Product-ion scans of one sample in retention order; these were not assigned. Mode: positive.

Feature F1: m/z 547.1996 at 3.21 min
**dominant [20-100%]** 337.101 338.104
**intermediate [5-20%]** 157.013 233.076 337.035
**minor [0-5%]** 126.005 175.112 181.055 191.063 215.139 234.083 235.137 236.042 237.078 246.143 263.085 263.236 289.109 307.173 317.090 336.996 361.106 417.094 457.141 459.154 473.203 544.281 545.309

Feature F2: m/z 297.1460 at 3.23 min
**dominant [20-100%]** 99.045 133.064 181.033 193.123 194.062 201.168 220.056 223.106 238.093 250.089 252.035 258.048 261.123 264.101 278.154 279.073 279.140 295.137 295.164 295.240
**intermediate [5-20%]** 107.047 137.132 159.076 163.072 237.073 258.232 264.055 279.234

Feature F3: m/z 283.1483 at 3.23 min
**dominant [20-100%]** 283.151
**intermediate [5-20%]** 95.088 111.082 133.057 136.123 137.130 139.139 152.151 159.114 161.099 165.050 167.138 171.144 175.102 178.160 193.027 198.141 215.025 219.150 221.179 225.119 238.036 239.195 247.167 250.156 263.241 265.220 265.253

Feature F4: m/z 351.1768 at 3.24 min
**dominant [20-100%]** 118.088 122.044 178.062 186.048 214.070 235.100 237.148 247.125 256.063 269.183 277.166 278.181 285.070 295.088 298.187 309.242 313.208 333.158 333.180 333.299 334.168 335.194 349.130 349.218 351.177
**intermediate [5-20%]** 331.176

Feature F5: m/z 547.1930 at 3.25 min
**dominant [20-100%]** 337.101 338.107
**intermediate [5-20%]** 181.049 233.073 343.098
**minor [0-5%]** 182.053 185.084 234.083 267.041 335.179 337.153 339.107 545.311

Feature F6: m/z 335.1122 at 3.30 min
**dominant [20-100%]** 105.029 145.016 149.058 150.066 163.029 178.993 230.073 231.061 266.977 267.049 285.037 285.067 287.121 294.086 316.120 333.210
**intermediate [5-20%]** 139.103 160.982 161.998 192.067 201.075 214.126 214.992 230.012 235.089 255.086 297.159 300.146

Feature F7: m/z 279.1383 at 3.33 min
**dominant [20-100%]** 103.049 111.081 159.077 173.098 179.042 179.060 199.081 211.031 211.077 217.190 225.063 225.091 225.153 226.071 236.069 237.088 238.104 243.180 263.122
**intermediate [5-20%]** 119.083 143.085 212.081 215.020 233.117 233.190 237.998 251.036 261.134

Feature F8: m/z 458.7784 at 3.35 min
**dominant [20-100%]** 133.085 251.134 251.162
**intermediate [5-20%]** 81.069 89.052 107.072 133.057 141.056 163.020 175.077 177.100 179.064 195.122 213.152 219.129 221.126 221.144 233.093 243.086 247.127 249.155 252.168 283.138 301.064 328.007 337.111 355.127 410.293

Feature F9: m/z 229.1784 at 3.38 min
**dominant [20-100%]** 149.058 211.100 212.103
**intermediate [5-20%]** 100.992 105.031 107.078 123.030 134.113 141.126 150.051 150.066 151.067 151.109 171.075 193.120 194.146 211.127 211.168 213.105 229.175
**minor [0-5%]** 128.115 149.184

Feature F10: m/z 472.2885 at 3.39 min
**dominant [20-100%]** 89.060 105.068 112.121 133.087 152.049 177.109 195.112 233.073 239.143 249.148 261.108 265.135 383.255
**intermediate [5-20%]** 101.064 133.027 151.093 180.139 198.024 221.143 235.082 257.069 261.081 300.159 301.176 314.125 317.133 329.159 454.214

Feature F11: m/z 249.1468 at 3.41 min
**dominant [20-100%]** 91.059 127.043 127.066 171.079 178.985 213.155 233.099

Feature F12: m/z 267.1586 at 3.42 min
**dominant [20-100%]** 99.047 105.037 129.093 135.122 161.051 165.044 169.143 175.158 177.013 179.146 207.096 214.986 215.026 231.146 249.077 249.146 251.135 265.148

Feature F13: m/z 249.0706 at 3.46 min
**dominant [20-100%]** 123.084 127.104 129.041 175.076 233.160 249.073
**intermediate [5-20%]** 129.063 175.106 199.018 205.762 215.011 231.129 233.123 242.072

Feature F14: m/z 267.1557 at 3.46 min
**dominant [20-100%]** 121.099 152.076 191.120 223.094 224.936 249.097 267.155
**intermediate [5-20%]** 160.986 165.065 175.077 187.107 208.044 225.777 248.237 251.204 265.024 265.137

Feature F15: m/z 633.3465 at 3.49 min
**dominant [20-100%]** 107.051 133.064 187.111 281.152 282.153 299.150 317.180
**intermediate [5-20%]** 108.046 134.067 144.090 149.063 161.099 175.043 193.122 211.087 279.177 281.077 298.877 311.108 317.078 319.178 320.138 337.096 343.136 365.134 371.162 609.163 631.318

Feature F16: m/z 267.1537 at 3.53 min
**dominant [20-100%]** 121.062 230.849 267.156
**intermediate [5-20%]** 179.003 195.105 206.004 213.126 237.155 249.119 250.141 255.179 265.086

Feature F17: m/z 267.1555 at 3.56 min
**dominant [20-100%]** 169.047 170.059 265.143 267.152
**intermediate [5-20%]** 139.107 149.096 153.054 159.113 170.013 177.127 191.107 193.051 204.181 205.166 207.101 209.120 213.160 247.075 247.133 250.157 251.112 263.079
**minor [0-5%]** 153.194 209.028

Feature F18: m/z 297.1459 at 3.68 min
**dominant [20-100%]** 99.048 107.051 132.874 133.041 133.064 134.059 157.066 157.092 185.103 185.139 191.102 197.121 211.078 213.038 215.061 231.111 237.084 237.218 251.212 257.251 264.052 273.046 277.118 278.130 286.039 295.126 295.238 297.142

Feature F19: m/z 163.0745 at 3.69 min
**dominant [20-100%]** 105.038 106.038 163.073
**intermediate [5-20%]** 104.992 119.076

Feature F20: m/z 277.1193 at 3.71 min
**dominant [20-100%]** 149.062 157.067 190.066 211.162 233.075 249.082 259.113 277.121
**intermediate [5-20%]** 109.045 157.109 176.140 182.071 183.139 193.117 216.148 221.092 231.094 235.078 235.118 236.082 244.070 245.058 255.088 261.055 261.177 262.104 263.100 273.095

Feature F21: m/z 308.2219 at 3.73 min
**dominant [20-100%]** 109.066 142.995 160.994 165.086 177.085 180.129 187.114 201.150 203.147 211.145 227.129 249.102 254.075 262.184 262.213 272.197 289.185 290.138 290.214 291.133 292.154
**intermediate [5-20%]** 183.106 190.118 292.061 293.161

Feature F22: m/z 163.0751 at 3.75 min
**dominant [20-100%]** 94.077 105.035 106.027 120.053 126.105 135.048

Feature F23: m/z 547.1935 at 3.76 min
**dominant [20-100%]** 233.078 337.101
**intermediate [5-20%]** 335.177 337.033 338.102
**minor [0-5%]** 131.071 163.072 191.115 197.009 221.089 222.093 237.124 240.204 258.118 262.132 267.042 267.140 294.163 297.156 322.206 334.182 336.204 337.214 339.133 350.182 365.125 435.146 451.239

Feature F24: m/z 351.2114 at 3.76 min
**dominant [20-100%]** 349.183 351.212
**intermediate [5-20%]** 74.945 147.111 150.053 150.072 151.092 163.060 165.071 177.112 181.084 222.145 224.085 240.154 250.146 267.138 309.067 317.178 324.128 334.212 334.305 345.711 346.117 349.138
**minor [0-5%]** 184.087 215.129 254.163 289.777

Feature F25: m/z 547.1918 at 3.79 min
**dominant [20-100%]** 337.104 338.105
**intermediate [5-20%]** 233.076
**minor [0-5%]** 121.056 143.072 150.980 163.067 167.066 198.087 209.095 238.940 239.108 250.059 265.121 265.149 289.144 311.095 315.117 335.182 338.028 339.098 339.134 373.194 406.998 488.337 507.199 509.280 545.351

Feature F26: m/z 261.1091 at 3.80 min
**dominant [20-100%]** 171.101 173.101 180.040 213.120 215.133 225.147 226.155 227.108 242.195
**intermediate [5-20%]** 188.120

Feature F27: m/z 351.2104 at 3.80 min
**dominant [20-100%]** 351.210
**intermediate [5-20%]** 171.099 173.042 178.073 181.082 184.076 233.073 233.125 235.125 236.165 251.061 303.173 317.190 349.106 349.202
**minor [0-5%]** 289.009 293.179 332.226

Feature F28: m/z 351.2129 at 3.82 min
**dominant [20-100%]** 351.208
**intermediate [5-20%]** 153.094 246.122 253.153 257.181 259.074 305.159 349.168 349.206
**minor [0-5%]** 95.044 127.107 138.991 151.091 161.124 183.115 187.108 242.218 247.107 266.083 271.163 291.058 293.171 307.165 313.098 331.152 332.164 332.219 333.183

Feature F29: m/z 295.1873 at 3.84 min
**dominant [20-100%]** 147.084 209.118 211.076 215.031 253.079 279.146 293.172 295.185
**intermediate [5-20%]** 131.045 132.062 155.106 156.107 163.120 173.103 179.103 183.139 191.095 209.078 210.114 237.086 243.173 253.133 263.172 267.000 277.109 277.142 279.177 279.212

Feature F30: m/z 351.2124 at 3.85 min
**dominant [20-100%]** 351.211
**intermediate [5-20%]** 123.026 127.111 141.092 151.090 163.080 169.130 175.078 177.135 183.131 189.114 195.094 209.124 229.108 269.124 274.090 314.188 317.206 330.069 333.164 333.213 333.273 334.296 335.215 349.112 349.150
**minor [0-5%]** 219.174 334.180

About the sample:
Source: Homo sapiens
Acquired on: maXis
Clinical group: deceased
Method: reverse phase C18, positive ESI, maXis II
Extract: 80% methanol
Material: skin swab
Treatment: decomposition of donor body outdoors
Title: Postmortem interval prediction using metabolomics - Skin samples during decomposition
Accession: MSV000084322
